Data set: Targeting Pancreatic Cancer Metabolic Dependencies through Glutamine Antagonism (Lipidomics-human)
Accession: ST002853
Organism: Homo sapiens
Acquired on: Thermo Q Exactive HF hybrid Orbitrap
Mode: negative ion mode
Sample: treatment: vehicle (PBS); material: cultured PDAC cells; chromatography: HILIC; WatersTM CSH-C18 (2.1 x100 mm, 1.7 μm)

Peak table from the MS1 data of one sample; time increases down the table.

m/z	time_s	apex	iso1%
121.502	432	2.1e4	-
121.512	432	2.1e4	-
328.878	432	2.1e4	-
198.954	432	2.0e4	-
121.458	432	2.0e4	-
136.050	432	2.0e4	-
121.434	432	1.9e4	-
224.803	432	1.9e4	-
121.533	432	1.9e4	-
186.077	432	1.8e4	-
71.013	432	1.8e4	-
109.039	434	6.4e4	-
132.055	434	6.4e4	-
91.029	434	4.2e4	-
106.060	434	2.9e4	-
90.008	434	2.7e4	-
163.061	434	2.3e4	-
91.037	434	1.8e4	-
131.035	435	4.1e4	-
120.055	435	1.8e4	-
89.038	437	6.5e4	-
145.050	437	3.2e4	-
107.043	437	2.2e4	-
215.064	438	8.3e4	-
169.097	438	2.6e4	-
128.007	438	2.0e4	-
235.953	440	6.3e4	-
125.899	440	5.1e4	-
313.930	441	5.5e4	-
76.957	443	1.8e4	-
174.098	443	1.8e4	-
77.782	443	1.8e4	-
209.948	444	7.0e4	11
224.870	444	5.4e4	-
222.873	444	5.4e4	-
150.920	444	2.6e4	-
145.051	444	2.5e4	-
251.889	444	2.2e4	-
226.869	444	1.8e4	-
137.132	445	4.1e4	-
